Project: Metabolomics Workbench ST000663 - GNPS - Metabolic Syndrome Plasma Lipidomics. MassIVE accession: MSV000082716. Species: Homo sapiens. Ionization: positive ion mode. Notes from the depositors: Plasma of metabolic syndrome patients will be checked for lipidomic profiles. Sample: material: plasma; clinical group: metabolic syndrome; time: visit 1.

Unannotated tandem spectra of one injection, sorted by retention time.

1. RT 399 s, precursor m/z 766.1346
(124.999 6%)
(184.073 100%)
(185.076 14%)
(186.079 23%)
(187.078 7%)
(478.329 5%)
(496.348 13%)
(504.341 8%)
(579.516 8%)
(580.532 31%)
(580.552 19%)
(625.516 69%)
(760.585 75%)
(761.599 7%)

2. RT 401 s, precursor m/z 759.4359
(124.999 5%)
(184.073 100%)
(185.077 15%)

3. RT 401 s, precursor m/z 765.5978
(184.074 12%)
(185.077 8%)
(186.077 9%)
(187.082 2%)
(579.537 4%)
(580.536 22%)
(624.529 1%)
(765.601 100%)

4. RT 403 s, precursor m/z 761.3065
(125.000 6%)
(184.073 100%)
(185.076 4%)

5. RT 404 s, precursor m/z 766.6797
(184.072 100%)
(526.334 5%)
(581.546 6%)
(625.519 68%)

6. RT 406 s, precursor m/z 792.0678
(184.073 84%)
(185.072 5%)
(605.544 6%)
(606.551 100%)
(731.603 7%)
(733.619 9%)
(756.618 6%)
(760.579 9%)
(760.599 10%)
(761.582 8%)
(780.575 7%)
(780.600 9%)
(785.598 5%)
(786.595 50%)
(787.600 6%)
(788.605 8%)
(792.065 20%)

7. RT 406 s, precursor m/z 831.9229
(184.073 49%)
(810.597 89%)
(811.600 100%)

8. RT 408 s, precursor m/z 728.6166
(263.232 5%)
(264.267 33%)
(337.275 30%)
(338.275 46%)
(339.278 35%)
(390.278 23%)
(391.281 31%)
(392.285 15%)
(530.521 14%)
(548.533 32%)
(566.555 9%)
(585.522 5%)
(586.514 8%)
(586.538 4%)
(587.530 100%)
(710.591 63%)

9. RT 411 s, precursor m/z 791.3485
(86.098 6%)
(184.074 100%)
(185.075 50%)
(186.077 34%)
(187.085 4%)
(605.555 17%)
(787.595 13%)
(787.649 7%)
(789.605 4%)

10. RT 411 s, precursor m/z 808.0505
(184.073 53%)
(185.076 5%)
(786.600 98%)
(787.604 100%)
(788.605 13%)

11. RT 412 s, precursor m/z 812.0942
(125.000 6%)
(184.073 100%)
(185.076 22%)
(808.996 5%)

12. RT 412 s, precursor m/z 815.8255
(184.073 76%)
(185.076 24%)
(186.079 22%)
(187.082 6%)
(630.550 8%)
(786.601 95%)
(810.602 100%)

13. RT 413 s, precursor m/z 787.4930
(125.000 6%)
(184.073 100%)
(185.076 20%)
(785.071 5%)

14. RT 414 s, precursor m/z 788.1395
(125.000 7%)
(184.073 100%)
(185.076 27%)
(785.070 6%)

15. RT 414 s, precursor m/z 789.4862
(124.999 4%)
(184.073 100%)
(185.076 33%)
(186.077 17%)
(774.600 8%)
(786.599 9%)

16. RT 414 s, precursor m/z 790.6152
(184.073 13%)
(185.076 6%)
(186.077 6%)
(187.082 1%)
(605.548 6%)
(776.592 1%)
(787.603 1%)
(788.060 1%)
(790.611 100%)

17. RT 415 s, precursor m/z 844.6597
(184.073 16%)
(786.598 100%)

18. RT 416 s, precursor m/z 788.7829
(125.000 4%)
(184.073 100%)
(185.076 49%)
(186.078 21%)
(786.070 11%)

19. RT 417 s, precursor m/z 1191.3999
(184.073 7%)
(774.594 9%)
(775.599 8%)
(786.598 100%)
(787.605 27%)
(788.606 8%)
(808.582 7%)
(809.580 9%)
(810.604 38%)
(1191.390 17%)

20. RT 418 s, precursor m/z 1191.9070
(184.073 11%)
(774.596 7%)
(775.595 5%)
(786.599 100%)
(787.602 50%)
(788.607 9%)
(809.587 5%)
(810.595 39%)
(811.607 23%)

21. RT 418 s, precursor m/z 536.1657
(147.065 13%)
(149.046 12%)
(207.031 5%)
(221.087 6%)
(265.018 9%)
(280.155 4%)
(281.051 98%)
(299.059 20%)
(326.968 20%)
(341.015 16%)
(415.035 31%)
(503.109 41%)
(519.140 26%)
(519.162 4%)
(536.163 100%)

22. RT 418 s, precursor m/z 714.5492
(280.300 2%)
(293.285 3%)
(337.275 54%)
(378.279 22%)
(460.281 5%)
(573.522 15%)
(714.543 100%)

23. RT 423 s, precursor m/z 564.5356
(262.256 63%)
(264.266 10%)
(280.263 11%)
(528.499 11%)
(546.357 8%)
(546.521 100%)
(546.549 11%)
(546.561 11%)
(564.538 29%)

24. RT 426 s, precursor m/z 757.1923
(184.072 100%)
(390.298 8%)
(391.303 15%)
(392.309 8%)
(615.550 19%)
(615.574 8%)
(726.921 16%)
(752.604 16%)

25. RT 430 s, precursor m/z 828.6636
(184.073 32%)
(768.589 6%)
(768.620 6%)
(770.605 100%)
(828.654 76%)

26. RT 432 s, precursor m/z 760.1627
(184.073 100%)

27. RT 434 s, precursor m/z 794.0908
(184.073 100%)
(185.072 9%)
(186.076 13%)
(504.344 5%)
(506.349 5%)
(653.538 8%)
(734.529 6%)
(734.571 6%)
(782.575 23%)
(785.661 30%)
(788.607 6%)
(790.527 6%)
(794.081 37%)

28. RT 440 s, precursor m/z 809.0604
(124.999 4%)
(184.073 100%)
(185.073 4%)
(361.272 7%)
(580.542 17%)
(624.571 8%)
(625.573 44%)
(667.568 20%)
(721.559 21%)
(749.567 56%)
(785.632 4%)
(788.616 84%)
(789.624 13%)

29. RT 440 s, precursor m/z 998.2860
(221.084 3%)
(266.988 2%)
(281.052 8%)
(299.065 3%)
(341.021 8%)
(355.072 26%)
(371.102 16%)
(429.090 13%)
(429.109 2%)
(445.117 17%)
(503.106 11%)
(505.356 2%)
(605.337 4%)
(721.560 2%)
(963.230 6%)
(963.262 3%)
(998.285 100%)

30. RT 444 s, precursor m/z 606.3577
(147.019 5%)
(147.116 7%)
(159.079 8%)
(193.040 5%)
(205.040 7%)
(213.165 5%)
(214.167 7%)
(215.143 14%)
(216.148 11%)
(223.052 44%)
(224.053 26%)
(225.066 5%)
(241.061 14%)
(242.063 8%)
(243.173 5%)
(244.178 7%)
(271.205 27%)
(272.208 35%)
(279.114 100%)
(280.117 85%)
(287.022 6%)
(297.125 16%)
(298.127 12%)
(305.036 6%)
(335.176 48%)
(336.178 51%)
(343.085 16%)
(344.089 10%)
(361.095 9%)
(400.154 6%)
(417.151 5%)
(493.189 6%)
(494.193 11%)
(549.248 5%)
(550.248 16%)
(604.377 8%)

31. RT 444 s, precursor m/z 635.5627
(335.255 4%)
(337.273 15%)
(338.278 21%)
(339.289 8%)
(340.293 8%)
(600.504 100%)
(618.515 37%)

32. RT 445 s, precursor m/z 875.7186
(184.073 51%)
(185.077 6%)
(774.633 6%)
(774.672 8%)
(787.610 8%)
(788.616 100%)
(817.647 6%)
(817.673 4%)

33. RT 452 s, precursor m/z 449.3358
(59.062 70%)
(162.946 7%)
(184.067 4%)
(222.023 4%)
(262.254 6%)
(410.311 20%)
(419.310 69%)
(419.809 8%)
(449.339 100%)

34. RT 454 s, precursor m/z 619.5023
(243.101 11%)
(297.146 34%)
(563.439 32%)
(563.463 4%)
(619.496 100%)

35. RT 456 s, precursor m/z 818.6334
(184.072 13%)
(323.235 2%)
(616.609 4%)
(633.551 3%)
(633.580 11%)
(638.618 2%)
(656.613 3%)
(759.525 4%)
(760.558 2%)
(760.575 4%)
(760.588 9%)
(760.601 7%)
(760.628 6%)
(800.666 1%)
(811.607 5%)
(818.625 100%)

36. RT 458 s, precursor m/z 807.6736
(184.073 62%)
(185.078 12%)
(666.587 10%)
(748.556 16%)
(748.593 6%)
(748.626 8%)
(749.619 100%)

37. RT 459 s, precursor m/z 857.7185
(184.073 17%)
(799.664 100%)
(857.713 21%)

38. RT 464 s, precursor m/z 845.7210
(184.073 19%)
(787.663 100%)
(845.717 12%)

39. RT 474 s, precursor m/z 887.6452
(184.071 6%)
(185.085 1%)
(528.307 5%)
(786.609 4%)
(800.630 8%)
(800.675 5%)
(816.699 3%)
(824.528 2%)
(825.602 2%)
(828.668 10%)
(829.671 5%)
(829.696 10%)
(829.724 1%)
(874.658 2%)
(875.614 3%)
(876.675 3%)
(887.644 100%)

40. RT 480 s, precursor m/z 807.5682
(124.999 5%)
(184.073 83%)
(185.078 11%)
(361.269 13%)
(362.272 12%)
(387.272 5%)
(387.297 20%)
(388.301 37%)
(420.316 8%)
(420.331 5%)
(421.326 21%)
(449.351 12%)
(602.511 4%)
(624.621 28%)
(666.589 17%)
(748.498 7%)
(748.622 100%)
(764.563 5%)
(790.659 7%)
(802.679 7%)
